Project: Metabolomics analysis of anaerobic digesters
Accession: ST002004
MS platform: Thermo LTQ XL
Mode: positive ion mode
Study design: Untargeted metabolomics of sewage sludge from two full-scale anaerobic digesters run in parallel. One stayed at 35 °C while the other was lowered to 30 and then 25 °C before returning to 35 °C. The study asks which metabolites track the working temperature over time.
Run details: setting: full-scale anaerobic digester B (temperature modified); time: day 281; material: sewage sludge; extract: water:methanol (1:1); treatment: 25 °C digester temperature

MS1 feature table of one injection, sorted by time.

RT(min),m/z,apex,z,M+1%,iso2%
16.84,131.162,1.8e4,-,-,-
16.84,325.073,1.6e4,-,-,-
16.84,164.080,1.2e4,-,-,-
16.84,139.990,9.6e3,-,-,-
16.86,358.367,1.1e4,-,-,-
16.86,200.996,9.8e3,-,-,-
16.87,114.091,1.8e4,-,-,-
16.87,326.068,1.8e4,-,-,-
16.89,105.042,1.6e4,-,-,-
16.89,202.018,9.9e3,-,-,-
16.90,158.996,1.8e5,-,-,-
16.90,164.115,2.6e4,-,-,-
16.90,164.120,1.5e4,-,-,-
16.90,268.103,1.1e4,-,-,-
16.92,181.978,5.8e4,-,-,-
16.92,164.104,2.9e4,-,-,-
16.92,414.953,1.8e4,-,-,-
16.92,277.477,1.2e4,-,-,-
16.92,358.012,1.0e4,-,-,-
16.93,164.106,5.2e4,-,-,-
16.93,158.985,1.3e4,-,-,-
16.95,164.121,8.8e3,-,-,-
16.96,158.996,1.8e5,-,-,-
16.96,164.079,1.6e4,-,-,-
16.96,164.140,1.5e4,-,-,-
16.96,267.172,9.0e3,-,-,-
16.96,282.013,8.6e3,-,-,-
16.98,81.520,9.5e3,-,-,-
16.99,223.989,1.8e4,-,-,-
16.99,112.896,1.2e4,-,-,-
16.99,141.965,1.2e4,-,-,-
17.02,206.991,1.1e5,-,-,-
17.02,168.122,1.3e4,-,-,-
17.02,237.944,1.2e4,-,-,-
17.02,507.328,8.4e3,-,-,-
17.04,286.119,2.9e4,-,-,-
17.04,286.107,1.5e4,-,-,-
17.04,306.263,9.7e3,-,-,-
17.05,164.107,7.5e4,-,-,-
17.05,81.987,3.9e4,-,-,-
17.08,163.968,2.7e5,1,4,-
17.08,77.071,2.1e4,-,-,-
17.10,200.028,1.8e4,-,-,-
17.10,262.981,1.2e4,-,-,-
17.10,96.921,1.2e4,-,-,-
17.10,146.099,1.1e4,-,-,-
17.10,243.287,1.0e4,-,-,-
17.10,99.091,9.2e3,-,-,-
17.13,158.996,2.7e5,-,-,-
17.13,158.012,1.4e5,-,-,-
17.13,287.116,8.5e4,-,-,-
17.13,325.072,1.5e4,-,-,-
17.13,220.918,1.3e4,-,-,-
17.13,502.373,1.1e4,-,-,-
17.13,255.989,9.5e3,-,-,-
17.14,225.986,1.3e4,-,-,-
17.16,146.094,1.5e4,-,-,-
17.16,523.302,1.3e4,-,-,-
17.16,81.520,9.8e3,-,-,-
17.16,158.154,8.3e3,-,-,-
17.17,165.965,1.6e5,-,-,-
17.17,185.974,2.1e4,-,-,-
17.19,219.017,2.3e5,-,-,-
17.19,463.302,1.4e4,-,-,-
17.19,183.061,1.2e4,-,-,-
17.19,207.159,1.2e4,-,-,-
17.19,200.996,8.9e3,-,-,-
17.20,163.968,2.8e5,-,-,-
17.20,165.109,2.4e5,1,6,-
17.20,325.072,1.6e4,-,-,-
17.20,100.112,1.0e4,-,-,-
17.20,166.116,9.3e3,-,-,-
17.20,143.994,8.2e3,-,-,-
17.22,279.158,2.1e4,-,-,-
17.22,104.992,1.7e4,-,-,-
17.23,165.050,1.1e4,-,-,-
17.23,261.130,1.0e4,-,-,-
17.25,158.986,1.5e4,-,-,-
17.25,184.945,1.1e4,-,-,-
17.25,267.172,8.7e3,-,-,-
17.26,241.528,1.4e4,-,-,-
17.26,243.287,1.0e4,-,-,-
17.28,200.018,1.8e4,-,-,-
17.28,158.985,1.7e4,-,-,-
17.28,302.305,1.0e4,-,-,-
17.28,65.019,1.0e4,-,-,-
17.28,139.992,9.3e3,-,-,-
17.29,104.107,2.0e4,-,-,-
17.29,199.180,1.1e4,-,-,-
17.30,164.106,4.8e4,-,-,-
17.30,77.071,2.4e4,-,-,-
17.30,326.066,1.4e4,-,-,-
17.30,168.122,1.1e4,-,-,-
17.32,87.091,2.1e4,-,-,-
17.32,458.346,1.6e4,-,-,-
17.33,502.372,1.3e4,-,-,-
17.33,507.328,1.0e4,-,-,-
17.35,200.026,2.3e4,-,-,-
17.35,325.072,1.9e4,-,-,-
17.35,164.122,9.9e3,-,-,-
17.35,298.994,9.0e3,-,-,-
17.38,406.201,9.0e3,-,-,-
17.39,165.109,2.3e5,-,-,-
17.39,297.965,9.7e3,-,-,-
17.41,146.093,1.9e4,-,-,-
17.41,411.321,9.5e3,-,-,-
17.42,140.001,3.7e5,-,-,-
17.42,74.096,1.7e5,-,-,-
17.42,287.116,9.2e4,-,-,-
17.42,200.018,1.6e4,-,-,-
17.42,146.099,9.4e3,-,-,-
17.44,241.528,1.2e4,-,-,-
17.45,98.975,1.9e4,-,-,-
17.45,155.154,1.3e4,-,-,-
17.47,288.117,1.4e4,-,-,-
17.47,286.104,1.1e4,-,-,-
17.48,140.001,3.3e5,-,-,-
17.48,165.109,2.2e5,-,-,-
17.48,144.981,5.4e4,-,-,-
17.48,200.020,3.0e4,-,-,-
17.48,377.006,1.2e4,-,-,-
17.48,177.006,8.3e3,-,-,-
17.50,181.028,3.3e5,-,-,-
17.50,164.102,1.9e4,-,-,-
17.50,112.895,1.8e4,-,-,-
17.50,87.091,1.7e4,-,-,-
17.50,164.079,1.5e4,-,-,-
17.51,207.158,1.1e4,-,-,-
17.51,163.957,9.7e3,-,-,-
17.53,255.989,9.4e3,-,-,-
17.53,212.086,9.3e3,-,-,-
17.54,200.019,2.3e4,-,-,-
17.54,277.477,9.3e3,-,-,-
17.56,183.061,8.8e3,-,-,-
17.57,77.071,2.3e4,-,-,-
17.57,202.027,1.0e4,-,-,-
17.59,204.994,1.8e5,-,-,-
17.59,165.965,1.2e5,-,-,-
17.59,306.263,8.6e3,-,-,-
17.60,286.105,1.2e4,-,-,-
17.60,155.154,9.8e3,-,-,-
17.60,302.305,9.1e3,-,-,-
17.60,262.981,8.6e3,-,-,-
17.62,165.109,2.5e5,-,-,-
17.62,166.106,1.5e5,-,-,-
17.62,80.993,9.5e3,-,-,-
17.63,286.108,2.2e4,-,-,-
17.63,200.027,2.2e4,-,-,-
17.63,104.107,1.6e4,-,-,-
17.63,326.067,1.3e4,-,-,-
17.65,81.987,3.3e4,-,-,-
17.66,158.996,1.9e5,-,-,-
17.66,98.975,2.0e4,-,-,-
17.66,104.992,1.8e4,-,-,-
17.66,164.095,9.4e3,-,-,-
17.66,411.321,9.3e3,-,-,-
17.66,200.042,8.8e3,-,-,-
17.68,207.993,1.4e4,-,-,-
17.68,184.945,1.2e4,-,-,-
17.68,164.971,1.1e4,-,-,-
17.68,139.991,1.1e4,-,-,-
17.68,104.107,9.9e3,-,-,-
17.68,117.113,9.3e3,-,-,-
17.68,109.076,9.2e3,-,-,-
17.68,168.122,8.4e3,-,-,-
17.69,287.116,1.0e5,-,-,-
17.69,112.895,1.5e4,-,-,-
17.69,523.302,1.3e4,-,-,-
17.69,193.143,1.1e4,-,-,-
17.69,200.996,8.8e3,-,-,-
17.71,180.950,2.7e4,-,-,-
17.71,98.975,1.5e4,-,-,-
17.71,261.130,9.8e3,-,-,-
17.71,138.938,9.5e3,-,-,-
17.71,289.113,8.3e3,-,-,-
17.72,83.060,1.1e4,-,-,-
17.74,286.121,1.8e4,-,-,-
17.74,256.951,9.3e3,-,-,-
17.75,60.063,3.0e4,-,-,-
17.75,507.328,1.1e4,-,-,-
17.75,100.112,8.2e3,-,-,-
17.80,140.001,3.1e5,-,-,-
17.80,267.171,9.9e3,-,-,-
17.81,165.109,2.3e5,-,-,-
17.81,243.287,1.3e4,-,-,-
17.81,326.067,1.2e4,-,-,-
17.84,146.099,1.1e4,-,-,-
17.84,139.990,9.4e3,-,-,-
17.84,198.950,8.1e3,-,-,-
17.86,325.072,1.9e4,-,-,-
17.86,200.026,1.6e4,-,-,-
17.86,225.986,9.8e3,-,-,-
17.90,182.032,1.8e4,-,-,-
17.90,184.990,1.2e4,-,-,-
17.90,124.087,9.6e3,-,-,-
17.91,98.975,1.7e4,-,-,-
17.91,87.091,1.3e4,-,-,-
17.91,241.528,8.5e3,-,-,-
17.93,74.096,1.7e5,-,-,-
17.93,325.072,1.4e4,-,-,-
